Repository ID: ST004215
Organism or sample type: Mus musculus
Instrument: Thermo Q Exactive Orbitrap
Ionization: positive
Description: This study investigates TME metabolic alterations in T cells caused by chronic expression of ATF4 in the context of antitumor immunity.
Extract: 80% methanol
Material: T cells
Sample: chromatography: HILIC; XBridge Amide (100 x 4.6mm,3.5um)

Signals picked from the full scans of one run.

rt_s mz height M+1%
1333 88.076 9.1e5 -
1333 74.060 8.3e5 -
1341 88.076 9.1e5 -
1341 123.055 7.9e5 -
1344 167.118 1.4e6 -
1350 118.086 2.9e6 -
1350 74.096 2.0e6 -
1350 79.990 6.4e5 -
1353 83.060 1.7e6 -
1362 74.096 2.1e6 -
1362 88.076 8.6e5 -
1379 83.060 2.0e6 -
1381 123.055 5.8e5 -
1382 88.076 7.5e5 -
1397 74.096 1.9e6 -
1402 74.096 1.8e6 -
1410 83.060 2.3e6 -
1410 79.990 7.5e5 -
1417 74.060 7.6e5 -
1419 79.990 6.8e5 -
1421 118.086 2.1e6 -
1422 146.165 1.2e7 -
1422 88.076 7.2e5 -
1424 74.096 1.9e6 -
1426 122.096 6.3e5 -
1430 83.060 1.6e6 -
1434 88.076 7.5e5 -
1435 118.086 1.9e6 -
1439 167.118 1.2e6 -
1439 125.071 9.2e5 -
1441 74.096 2.1e6 -
1467 83.060 2.5e6 -
1472 83.060 4.1e6 -
1477 81.045 1.3e6 -
1481 122.096 1.1e6 8
1481 88.112 1.0e6 -
1483 83.060 1.5e7 -
1483 74.096 2.8e6 -
1483 79.990 1.2e6 2
1483 105.042 6.6e5 4
1490 95.060 2.6e6 -
1492 81.045 4.0e6 -
1492 88.112 1.3e6 6
1494 83.060 2.8e7 -
1495 69.045 7.1e5 -
1497 167.118 1.5e6 -
1499 83.060 3.4e7 5
1501 81.045 5.5e6 -
1501 95.060 3.8e6 -
1501 393.285 2.4e6 20
1501 74.096 3.8e6 -
1501 90.091 1.2e6 -
1502 81.045 5.7e6 -
1502 167.118 1.7e6 8
1502 88.112 1.2e6 -
1502 84.081 1.0e6 -
1502 181.133 1.8e6 9
1503 74.096 4.1e6 -
1503 69.045 8.3e5 4
1504 74.096 3.9e6 -
1505 90.091 1.1e6 -
1507 88.112 1.1e6 -
1508 83.060 2.8e7 -
1508 88.076 1.1e6 -
1510 81.045 6.9e6 -
1512 83.060 2.9e7 -
1513 74.060 7.5e5 -
1513 83.060 3.2e7 -
1516 83.060 3.6e7 5
1516 393.285 3.4e6 22
1518 81.045 9.1e6 -
1521 74.096 3.0e6 -
1522 132.102 7.4e6 -
1522 118.086 2.0e6 -
1523 83.060 3.8e7 5
1523 81.045 9.4e6 -
1523 125.071 1.2e6 -
1525 124.087 5.0e6 -
1526 95.060 6.6e6 -
1526 104.107 6.0e5 -
1530 118.086 2.2e6 -
1530 125.071 1.4e6 -
1530 83.060 3.6e7 -
1530 81.045 9.7e6 -
1533 393.285 3.1e6 22
1534 104.107 6.7e5 -
1534 84.064 1.9e6 -
1537 125.071 1.3e6 -
1538 74.096 2.1e6 -
1539 83.060 4.0e7 -
1539 95.060 7.0e6 -
1539 74.096 1.8e6 -
1541 83.060 4.0e7 -
1541 95.060 7.4e6 -
1541 118.086 2.6e6 -
1541 125.071 1.3e6 -
1541 122.081 7.5e5 -
1541 88.076 5.8e5 -
1542 79.990 1.3e6 -
1543 393.285 2.2e6 24
1544 81.045 1.0e7 -
1545 83.060 4.3e7 5
1545 393.285 1.3e6 22
1546 118.086 2.8e6 -
1547 83.060 4.2e7 -
1547 95.060 7.5e6 -
1550 74.096 1.7e6 -
1552 393.285 7.0e5 20
1555 118.086 2.8e6 -
1556 95.060 7.3e6 -
